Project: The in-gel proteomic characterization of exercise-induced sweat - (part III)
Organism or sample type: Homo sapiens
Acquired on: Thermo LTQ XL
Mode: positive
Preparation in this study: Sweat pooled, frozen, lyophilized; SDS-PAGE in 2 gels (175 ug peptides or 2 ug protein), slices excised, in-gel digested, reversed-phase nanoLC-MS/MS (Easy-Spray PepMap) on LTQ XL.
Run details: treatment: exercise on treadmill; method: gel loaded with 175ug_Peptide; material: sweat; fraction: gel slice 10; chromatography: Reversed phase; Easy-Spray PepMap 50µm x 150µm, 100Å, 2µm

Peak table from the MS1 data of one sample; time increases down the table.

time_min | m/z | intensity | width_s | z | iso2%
20.46 | 865.409 | 1.0e4 | 176 | 1 | -
20.46 | 555.259 | 9.9e3 | 168 | - | -
20.61 | 639.314 | 4.8e4 | 194 | - | -
20.61 | 729.300 | 2.2e4 | 186 | - | -
20.61 | 625.325 | 1.5e4 | 203 | - | -
20.76 | 751.282 | 2.0e4 | 159 | 1 | -
20.76 | 742.334 | 2.0e4 | 159 | - | -
20.76 | 570.275 | 1.3e4 | 168 | - | -
20.90 | 714.335 | 5.9e4 | 186 | 1 | 7
20.90 | 730.307 | 3.0e4 | 186 | - | -
20.90 | 418.266 | 1.3e4 | 159 | - | -
20.90 | 758.299 | 1.2e4 | 159 | 1 | -
20.90 | 642.221 | 1.0e4 | 150 | - | -
21.05 | 589.356 | 1.6e4 | 168 | - | -
21.05 | 765.276 | 1.4e4 | 204 | 1 | 42
21.05 | 401.240 | 1.3e4 | 168 | - | -
21.05 | 1111.497 | 1.1e4 | 80 | - | -
21.20 | 676.388 | 4.5e5 | 213 | 1 | 5
21.20 | 700.346 | 3.9e4 | 204 | - | -
21.20 | 377.113 | 1.2e4 | 80 | - | -
21.35 | 698.370 | 1.9e5 | 186 | 1 | 6
21.35 | 720.352 | 5.3e4 | 186 | 1 | -
21.35 | 631.389 | 1.9e4 | 89 | - | -
21.35 | 431.273 | 1.3e4 | 71 | - | -
21.35 | 544.357 | 1.1e4 | 62 | - | -
21.49 | 389.240 | 2.0e4 | 195 | - | -
21.64 | 701.350 | 1.3e4 | 195 | - | -
21.79 | 684.324 | 1.3e4 | 186 | 1 | -
22.08 | 518.222 | 1.1e4 | 125 | - | -
22.68 | 701.330 | 1.7e4 | 196 | - | -
22.83 | 1045.565 | 3.4e5 | 54 | 1 | 13
22.83 | 758.416 | 1.0e5 | 45 | 1 | 5
22.83 | 661.363 | 9.9e4 | 45 | 1 | 4
22.83 | 932.480 | 5.9e4 | 45 | 1 | 13
22.83 | 590.326 | 5.5e4 | 45 | - | -
22.83 | 1067.547 | 4.7e4 | 54 | 1 | 12
22.83 | 845.448 | 3.4e4 | 36 | - | -
22.83 | 359.168 | 2.7e4 | 36 | - | -
22.83 | 489.278 | 2.6e4 | 45 | 1 | -
22.83 | 376.194 | 2.0e4 | 36 | - | -
22.83 | 781.428 | 2.0e4 | 63 | 1 | -
22.83 | 1089.530 | 1.3e4 | 54 | - | -
22.83 | 1098.477 | 1.2e4 | 45 | 1 | -
22.98 | 1069.523 | 1.2e4 | 45 | - | -
23.28 | 1109.462 | 1.9e5 | 63 | 1 | -
23.28 | 484.068 | 8.3e4 | 143 | 1 | 16
23.28 | 1131.444 | 4.5e4 | 54 | 1 | -
23.28 | 459.036 | 1.3e4 | 152 | - | -
23.28 | 1153.426 | 1.3e4 | 54 | 1 | -
23.28 | 462.086 | 1.1e4 | 90 | - | -
23.43 | 475.288 | 1.3e4 | 63 | 1 | -
23.43 | 1133.421 | 9.8e3 | 54 | - | -
23.58 | 700.327 | 5.9e4 | 204 | - | -
23.58 | 488.981 | 1.7e4 | 135 | - | -
23.73 | 443.041 | 5.5e5 | 186 | 1 | -
23.73 | 502.970 | 1.6e4 | 160 | - | -
23.73 | 383.008 | 1.6e4 | 160 | - | -
23.73 | 459.015 | 1.2e4 | 108 | - | -
23.88 | 474.978 | 3.2e4 | 160 | - | -
24.03 | 459.006 | 4.1e4 | 142 | - | -
24.03 | 445.017 | 3.1e4 | 142 | 1 | -
24.03 | 423.055 | 1.4e4 | 133 | - | -
24.18 | 445.037 | 9.2e4 | 177 | 1 | 7
24.18 | 466.999 | 2.3e4 | 160 | - | -
24.18 | 465.023 | 1.5e4 | 133 | - | -
24.32 | 487.005 | 1.2e4 | 151 | - | -
24.47 | 421.059 | 8.9e4 | 151 | 1 | -
24.47 | 457.057 | 1.6e4 | 195 | - | -
24.47 | 1136.475 | 1.1e4 | 36 | - | -
24.47 | 543.325 | 9.9e3 | 141 | - | -
24.62 | 1081.554 | 1.5e5 | 44 | - | -
24.62 | 350.009 | 3.1e4 | 167 | - | -
24.62 | 708.140 | 2.5e4 | 195 | - | -
24.62 | 813.111 | 2.1e4 | 213 | - | -
24.62 | 589.099 | 1.9e4 | 114 | - | -
24.62 | 587.942 | 1.1e4 | 167 | - | -
24.92 | 648.408 | 2.4e4 | 52 | 1 | -
25.05 | 436.002 | 1.3e4 | 159 | - | -
25.34 | 842.510 | 3.2e6 | 53 | 1 | 10
25.34 | 864.492 | 3.9e5 | 44 | 1 | 7
25.34 | 472.288 | 3.1e5 | 53 | 1 | -
25.34 | 672.404 | 2.3e5 | 53 | 1 | -
25.34 | 571.356 | 1.6e5 | 53 | 1 | -
25.34 | 385.256 | 8.7e4 | 35 | 1 | -
25.34 | 866.468 | 8.6e4 | 44 | 1 | -
25.34 | 886.474 | 8.4e4 | 44 | 1 | -
25.34 | 744.445 | 7.2e4 | 97 | 1 | -
25.34 | 895.422 | 5.6e4 | 53 | 1 | 13
25.34 | 836.431 | 5.3e4 | 35 | 1 | -
25.34 | 359.193 | 4.0e4 | 97 | 1 | -
25.34 | 880.457 | 3.4e4 | 35 | - | -
25.34 | 368.230 | 3.3e4 | 79 | 1 | -
25.34 | 822.442 | 2.8e4 | 26 | 1 | -
25.34 | 806.421 | 2.6e4 | 44 | 1 | -
25.34 | 828.402 | 2.5e4 | 44 | 1 | -
25.34 | 628.378 | 2.0e4 | 35 | - | -
25.34 | 917.403 | 2.0e4 | 35 | 1 | -
25.34 | 908.456 | 1.9e4 | 26 | - | -
25.34 | 852.403 | 1.5e4 | 35 | - | -
25.34 | 874.386 | 1.5e4 | 35 | - | -
25.34 | 654.393 | 1.5e4 | 35 | - | -
25.34 | 888.450 | 1.3e4 | 35 | - | -
25.34 | 725.431 | 1.3e4 | 115 | 1 | -
25.34 | 932.406 | 1.3e4 | 35 | - | -
25.34 | 353.219 | 1.1e4 | 60 | - | -
25.34 | 699.415 | 1.1e4 | 70 | - | -
25.49 | 1191.472 | 5.8e4 | 44 | - | -
25.49 | 1159.540 | 5.0e4 | 44 | 1 | -
25.49 | 724.117 | 2.2e4 | 149 | 1 | 34
25.49 | 468.073 | 1.3e4 | 151 | - | -
25.49 | 940.432 | 1.1e4 | 44 | - | -
25.63 | 1115.575 | 1.2e6 | 44 | 1 | 17
25.63 | 782.441 | 7.4e5 | 53 | 1 | 8
25.63 | 685.388 | 6.4e5 | 53 | 1 | 4
25.63 | 395.193 | 3.8e5 | 53 | 1 | 1
25.63 | 494.261 | 2.3e5 | 44 | 1 | -
25.63 | 397.208 | 2.2e5 | 53 | 1 | -
25.63 | 1137.557 | 2.0e5 | 44 | 1 | -
25.63 | 565.298 | 1.7e5 | 44 | 1 | -
25.63 | 367.198 | 1.4e5 | 53 | 1 | -
25.63 | 369.214 | 1.3e5 | 44 | 1 | -
25.63 | 853.479 | 1.3e5 | 44 | 1 | 11
25.63 | 466.266 | 1.3e5 | 53 | 1 | -
25.63 | 968.506 | 1.2e5 | 53 | 1 | -
25.63 | 459.293 | 1.2e5 | 53 | - | -
25.63 | 468.246 | 1.1e5 | 53 | 1 | -
25.63 | 388.256 | 1.1e5 | 53 | 1 | -
25.63 | 391.724 | 9.4e4 | 53 | 2 | -
25.63 | 1153.521 | 8.2e4 | 44 | 1 | 19
25.63 | 1139.534 | 7.8e4 | 44 | 1 | -
25.63 | 636.336 | 7.4e4 | 44 | 1 | -
25.63 | 1169.492 | 6.0e4 | 35 | - | -
25.63 | 588.335 | 6.0e4 | 53 | - | -
25.63 | 537.303 | 5.9e4 | 53 | - | -
25.63 | 558.291 | 5.2e4 | 44 | 2 | -
25.63 | 1161.516 | 4.1e4 | 44 | 1 | -
25.63 | 440.251 | 4.1e4 | 53 | 1 | -
25.63 | 539.283 | 3.8e4 | 53 | - | -
25.63 | 1168.486 | 3.6e4 | 44 | - | -
25.63 | 1207.440 | 3.5e4 | 44 | - | -
25.63 | 1175.505 | 3.3e4 | 35 | 1 | -
25.63 | 466.230 | 3.2e4 | 53 | - | -
25.63 | 1197.486 | 3.1e4 | 44 | - | -
25.63 | 608.340 | 2.6e4 | 53 | - | -
25.63 | 1023.476 | 2.3e4 | 35 | - | -
25.63 | 875.461 | 1.7e4 | 35 | - | -
25.63 | 577.264 | 1.7e4 | 44 | 2 | -
25.63 | 511.287 | 1.6e4 | 62 | - | -
25.63 | 604.223 | 1.4e4 | 35 | - | -
25.63 | 1213.459 | 1.4e4 | 26 | - | -
25.63 | 1006.134 | 1.4e4 | 87 | - | -
25.63 | 1206.433 | 1.3e4 | 35 | - | -
25.63 | 1203.504 | 1.3e4 | 53 | - | -
25.63 | 764.431 | 1.3e4 | 44 | - | -
25.63 | 667.378 | 1.2e4 | 44 | - | -
25.63 | 440.732 | 1.2e4 | 61 | - | -
25.63 | 604.092 | 1.1e4 | 69 | - | -
25.63 | 444.025 | 1.1e4 | 79 | - | -
25.63 | 351.203 | 1.1e4 | 44 | - | -
25.63 | 570.325 | 1.0e4 | 53 | - | -
25.78 | 856.526 | 2.5e4 | 35 | 1 | -
25.78 | 901.163 | 1.5e4 | 88 | - | -
25.78 | 680.325 | 1.1e4 | 44 | - | -
25.93 | 570.270 | 1.0e4 | 53 | - | -
26.22 | 743.442 | 2.2e5 | 106 | - | -
26.22 | 870.542 | 2.4e4 | 27 | - | -
26.82 | 704.383 | 7.9e4 | 63 | 1 | -
26.97 | 427.303 | 1.4e4 | 126 | - | -
26.97 | 445.313 | 9.7e3 | 81 | - | -
27.27 | 765.433 | 3.0e4 | 36 | - | -
27.27 | 573.056 | 1.2e4 | 130 | - | -
27.27 | 690.129 | 9.7e3 | 169 | - | -
27.42 | 588.097 | 2.0e4 | 108 | - | -
27.57 | 1090.477 | 1.6e4 | 27 | - | -
27.72 | 595.038 | 5.7e4 | 149 | 1 | 24
27.72 | 688.388 | 3.4e4 | 36 | - | -
27.72 | 699.404 | 1.1e4 | 27 | - | -
27.87 | 401.240 | 1.5e4 | 36 | - | -
27.87 | 710.370 | 1.3e4 | 36 | - | -
27.87 | 500.355 | 1.1e4 | 27 | - | -
28.32 | 1093.467 | 1.5e5 | 33 | - | -
28.47 | 370.105 | 1.5e4 | 202 | - | -
28.68 | 392.087 | 1.0e4 | 166 | - | -
29.05 | 618.054 | 9.9e3 | 161 | - | -
29.21 | 1094.450 | 1.2e4 | 20 | - | -
29.57 | 409.036 | 2.6e4 | 227 | - | -
29.80 | 713.420 | 1.1e4 | 15 | - | -
29.83 | 810.473 | 1.3e4 | 17 | 1 | -
30.14 | 730.386 | 5.6e5 | 30 | 2 | -
30.14 | 414.235 | 2.8e5 | 30 | 1 | -
30.14 | 485.272 | 2.7e5 | 30 | 1 | -
30.14 | 390.235 | 1.7e5 | 30 | 1 | -
30.14 | 372.188 | 1.3e5 | 30 | 1 | -
30.14 | 1161.565 | 1.1e5 | 30 | 1 | 16
30.14 | 519.277 | 1.1e5 | 30 | 1 | -
30.14 | 876.432 | 1.0e5 | 30 | - | -
30.14 | 828.411 | 8.0e4 | 27 | 1 | -
30.14 | 358.161 | 7.7e4 | 30 | 1 | -
30.14 | 584.341 | 7.7e4 | 27 | 1 | -
30.14 | 443.262 | 7.1e4 | 30 | - | -
30.14 | 747.389 | 6.1e4 | 27 | 1 | -
30.14 | 457.277 | 6.1e4 | 27 | 1 | -
30.14 | 1459.767 | 6.0e4 | 27 | 1 | 29
30.14 | 741.378 | 5.5e4 | 30 | 2 | -
30.14 | 1046.538 | 5.0e4 | 27 | 1 | 12
30.14 | 396.225 | 4.9e4 | 30 | 1 | -
30.14 | 632.362 | 4.7e4 | 27 | 1 | -
30.14 | 975.501 | 4.7e4 | 27 | 1 | -
30.14 | 556.346 | 4.0e4 | 27 | 1 | -
30.14 | 715.326 | 3.9e4 | 27 | 1 | -
30.14 | 742.366 | 3.3e4 | 27 | 2 | -
30.14 | 749.360 | 3.2e4 | 30 | 2 | -
30.14 | 673.844 | 3.0e4 | 27 | 2 | -
30.14 | 752.368 | 2.9e4 | 27 | 2 | -
30.14 | 471.256 | 2.9e4 | 36 | 1 | -
30.14 | 501.267 | 2.8e4 | 27 | - | -
30.14 | 757.345 | 2.8e4 | 27 | - | -
30.14 | 415.183 | 2.5e4 | 27 | - | -
30.14 | 530.210 | 2.3e4 | 27 | - | -
30.14 | 427.183 | 2.2e4 | 27 | - | -
30.14 | 487.204 | 2.0e4 | 27 | - | -
30.14 | 768.335 | 2.0e4 | 27 | 2 | -
30.14 | 760.351 | 2.0e4 | 27 | 2 | -
30.14 | 713.384 | 1.9e4 | 27 | - | -
30.14 | 658.304 | 1.7e4 | 27 | - | -
30.14 | 756.841 | 1.7e4 | 27 | - | -
30.14 | 355.198 | 1.6e4 | 27 | - | -
30.14 | 1481.750 | 1.6e4 | 27 | 1 | -
30.14 | 445.193 | 1.6e4 | 27 | - | -
30.14 | 1070.539 | 1.6e4 | 27 | 1 | -
30.14 | 600.299 | 1.6e4 | 27 | - | -
30.14 | 645.334 | 1.5e4 | 27 | - | -
30.14 | 556.225 | 1.4e4 | 27 | - | -
30.14 | 878.438 | 1.4e4 | 36 | - | -
30.14 | 941.495 | 1.3e4 | 27 | 1 | -
30.14 | 753.858 | 1.3e4 | 27 | - | -
30.14 | 721.381 | 1.3e4 | 45 | - | -
30.14 | 858.422 | 1.2e4 | 27 | - | -
30.14 | 440.251 | 1.2e4 | 27 | - | -
30.14 | 355.162 | 1.1e4 | 27 | - | -
30.14 | 543.278 | 1.0e4 | 36 | - | -
30.14 | 767.833 | 1.0e4 | 72 | - | -
30.14 | 1158.574 | 9.8e3 | 27 | - | -
30.14 | 467.261 | 9.7e3 | 27 | - | -
31.04 | 1097.564 | 2.1e4 | 45 | 1 | 26
31.04 | 427.303 | 1.3e4 | 63 | 1 | -
31.19 | 1161.565 | 8.4e5 | 36 | 1 | 16
31.19 | 519.277 | 1.6e5 | 36 | 1 | -
31.19 | 670.389 | 9.4e4 | 27 | - | -
31.19 | 1002.585 | 6.3e4 | 27 | 1 | -
31.19 | 574.236 | 5.6e4 | 36 | - | -
31.19 | 704.091 | 4.4e4 | 99 | 1 | 20
31.19 | 747.035 | 3.6e4 | 54 | 1 | 38
31.19 | 457.230 | 2.8e4 | 36 | 1 | -
31.19 | 459.209 | 2.6e4 | 54 | - | -
31.19 | 411.224 | 1.9e4 | 54 | - | -
31.34 | 876.432 | 5.6e5 | 36 | 1 | 9
31.34 | 747.389 | 2.6e5 | 36 | 1 | -
31.34 | 390.235 | 2.5e5 | 36 | 1 | -
31.34 | 358.161 | 2.1e5 | 36 | 1 | -
31.34 | 975.501 | 1.5e5 | 36 | 1 | -
31.34 | 632.362 | 9.4e4 | 36 | 1 | -
31.34 | 487.204 | 7.9e4 | 36 | - | -
31.34 | 556.225 | 6.9e4 | 45 | - | -
31.34 | 858.421 | 6.4e4 | 36 | 1 | -
31.34 | 427.183 | 5.4e4 | 36 | - | -
31.34 | 647.325 | 4.2e4 | 45 | - | -
31.34 | 445.193 | 4.1e4 | 36 | - | -
31.34 | 415.183 | 4.0e4 | 36 | 1 | -
31.34 | 530.209 | 3.2e4 | 36 | - | -
31.34 | 655.294 | 2.5e4 | 36 | - | -
31.34 | 501.267 | 2.5e4 | 45 | 1 | -
31.34 | 469.193 | 2.1e4 | 36 | - | -
31.34 | 429.235 | 1.7e4 | 45 | - | -
31.34 | 673.304 | 1.7e4 | 45 | - | -
31.34 | 538.214 | 1.5e4 | 54 | - | -
31.34 | 643.293 | 1.4e4 | 36 | - | -
31.34 | 526.251 | 1.3e4 | 36 | - | -
31.34 | 372.225 | 1.1e4 | 45 | - | -
31.95 | 1006.522 | 4.7e4 | 27 | - | -
32.96 | 480.220 | 8.0e4 | 27 | 1 | -
32.96 | 921.480 | 3.9e4 | 27 | 1 | -
32.96 | 870.505 | 1.9e4 | 27 | - | -
32.96 | 989.515 | 1.2e4 | 41 | 1 | -
33.79 | 1020.537 | 4.5e4 | 22 | 1 | 13
33.99 | 414.235 | 1.0e4 | 17 | - | -
33.99 | 744.402 | 9.9e3 | 11 | 2 | -
34.43 | 894.468 | 8.3e5 | 29 | 2 | -
34.43 | 1002.511 | 6.7e5 | 29 | 1 | 12
34.43 | 1131.555 | 4.2e5 | 29 | 1 | 17
34.43 | 1230.623 | 3.2e5 | 29 | 1 | 19
34.43 | 558.314 | 3.0e5 | 29 | 1 | -
34.43 | 1359.666 | 2.5e5 | 29 | 1 | 24
34.43 | 786.425 | 1.9e5 | 29 | 1 | -
34.43 | 657.382 | 1.9e5 | 29 | 1 | -
34.43 | 1573.798 | 1.4e5 | 29 | 1 | -
34.43 | 429.271 | 1.3e5 | 29 | 1 | -
34.43 | 1472.750 | 1.2e5 | 29 | 1 | -
34.43 | 411.261 | 1.2e5 | 29 | - | -
34.43 | 905.459 | 1.1e5 | 29 | 2 | -
34.43 | 443.250 | 4.8e4 | 37 | - | -
34.43 | 360.225 | 4.1e4 | 29 | - | -
34.43 | 643.294 | 3.8e4 | 29 | - | -
34.43 | 358.161 | 1.6e4 | 59 | - | -
34.74 | 779.369 | 1.9e6 | 36 | 1 | -
34.74 | 878.438 | 1.8e6 | 36 | 1 | -
34.74 | 971.615 | 1.6e6 | 27 | 1 | 13
34.74 | 1106.057 | 7.3e5 | 46 | - | -
34.74 | 991.522 | 5.6e5 | 36 | 1 | -
34.74 | 437.215 | 4.4e5 | 36 | - | -
34.74 | 664.342 | 3.9e5 | 36 | - | -
34.74 | 666.285 | 2.8e5 | 46 | - | -
34.74 | 658.414 | 2.5e5 | 27 | - | -
34.74 | 1177.586 | 2.2e5 | 36 | - | -
34.74 | 480.220 | 1.7e5 | 36 | 1 | -
34.74 | 771.498 | 1.7e5 | 27 | 1 | -
34.74 | 413.240 | 1.7e5 | 27 | - | -
34.74 | 359.266 | 1.5e5 | 27 | - | -
34.74 | 385.245 | 1.1e5 | 27 | - | -
34.74 | 390.188 | 9.4e4 | 27 | - | -
34.74 | 851.446 | 8.0e4 | 36 | - | -
34.74 | 365.194 | 4.4e4 | 36 | - | -
34.74 | 775.419 | 4.3e4 | 46 | - | -
34.74 | 766.356 | 3.7e4 | 36 | - | -
34.74 | 514.287 | 3.6e4 | 37 | - | -
34.74 | 589.297 | 3.0e4 | 46 | - | -
34.74 | 551.293 | 2.9e4 | 46 | - | -
34.74 | 922.491 | 2.6e4 | 27 | - | -
34.74 | 372.192 | 1.8e4 | 60 | - | -
34.74 | 442.230 | 1.7e4 | 45 | - | -
34.74 | 531.219 | 1.6e4 | 37 | - | -
34.74 | 1130.028 | 1.6e4 | 46 | - | -
34.74 | 899.031 | 1.3e4 | 46 | - | -
34.74 | 1521.813 | 1.1e4 | 46 | - | -
34.89 | 551.257 | 6.8e5 | 36 | - | -
34.89 | 788.431 | 5.0e4 | 55 | - | -
34.89 | 579.289 | 4.2e4 | 45 | 1 | -
34.89 | 418.249 | 2.1e4 | 36 | - | -
34.89 | 1149.592 | 1.2e4 | 59 | - | -
34.89 | 415.162 | 1.2e4 | 36 | - | -
35.34 | 777.390 | 8.7e4 | 27 | 1 | -
35.34 | 897.912 | 7.2e4 | 27 | 2 | -
35.34 | 890.474 | 4.7e4 | 27 | 1 | -
35.34 | 1003.558 | 3.0e4 | 27 | - | -
35.34 | 690.357 | 2.3e4 | 54 | - | -
35.34 | 447.256 | 1.8e4 | 27 | - | -
35.34 | 905.351 | 1.7e4 | 27 | - | -
35.64 | 901.477 | 1.5e4 | 36 | - | -
36.55 | 1548.731 | 4.8e4 | 28 | 1 | -
36.55 | 1420.673 | 4.7e4 | 37 | 1 | -
36.55 | 774.869 | 2.6e4 | 74 | 2 | -
36.71 | 849.406 | 1.0e4 | 28 | - | -
37.33 | 961.967 | 9.9e4 | 29 | 2 | -
37.33 | 503.261 | 1.1e4 | 29 | - | -
37.66 | 1108.555 | 8.8e4 | 28 | 1 | -
37.66 | 458.188 | 8.5e4 | 28 | - | -
37.66 | 994.512 | 8.0e4 | 37 | 1 | -
37.66 | 465.282 | 7.0e4 | 28 | - | -
37.66 | 1209.602 | 6.6e4 | 28 | 1 | -
37.66 | 823.447 | 5.9e4 | 28 | 1 | -
37.66 | 373.281 | 5.1e4 | 38 | - | -
37.66 | 676.378 | 4.8e4 | 37 | - | -
37.66 | 437.287 | 3.3e4 | 37 | - | -
37.66 | 938.494 | 1.7e4 | 28 | - | -
37.66 | 352.198 | 1.5e4 | 47 | - | -
37.66 | 359.172 | 1.5e4 | 38 | - | -
37.66 | 559.236 | 1.2e4 | 47 | - | -
37.81 | 1042.009 | 3.0e4 | 28 | 2 | -
38.97 | 480.221 | 1.0e6 | 26 | - | -
38.97 | 579.289 | 5.9e5 | 26 | - | -
38.97 | 365.194 | 4.8e5 | 26 | - | -
38.97 | 1150.596 | 2.1e5 | 32 | - | -
38.97 | 458.225 | 1.8e5 | 26 | - | -
38.97 | 551.294 | 1.7e5 | 32 | - | -
38.97 | 1102.602 | 1.2e5 | 41 | - | -
38.97 | 557.294 | 6.5e4 | 26 | - | -
38.97 | 909.444 | 3.3e4 | 26 | 1 | -
38.97 | 645.849 | 3.1e4 | 41 | - | -
38.97 | 397.209 | 3.0e4 | 26 | - | -
38.97 | 937.440 | 2.8e4 | 26 | - | -
38.97 | 371.193 | 2.1e4 | 69 | - | -
38.97 | 569.282 | 1.9e4 | 35 | - | -
38.97 | 1008.546 | 1.9e4 | 35 | 2 | -
38.97 | 1080.568 | 1.2e4 | 41 | - | -
38.97 | 910.497 | 1.1e4 | 44 | - | -
38.97 | 779.954 | 1.1e4 | 44 | 2 | -
39.12 | 995.498 | 1.6e4 | 60 | 1 | -
39.12 | 1109.539 | 1.5e4 | 60 | 1 | -
39.12 | 1210.584 | 1.4e4 | 41 | 1 | -
39.42 | 1112.071 | 1.1e4 | 28 | - | -
40.19 | 760.409 | 2.6e6 | 26 | 1 | 7
40.19 | 782.391 | 6.2e5 | 26 | 1 | 6
40.19 | 530.246 | 5.9e5 | 26 | 1 | -
40.19 | 611.304 | 5.8e5 | 26 | 1 | -
40.19 | 629.314 | 5.8e5 | 26 | 1 | 4
40.19 | 443.214 | 4.8e5 | 26 | 1 | -
40.19 | 512.235 | 4.2e5 | 26 | 1 | -
40.19 | 798.356 | 2.0e5 | 26 | 1 | -
40.19 | 546.313 | 1.7e5 | 35 | 1 | -
40.19 | 784.367 | 1.6e5 | 26 | 1 | -
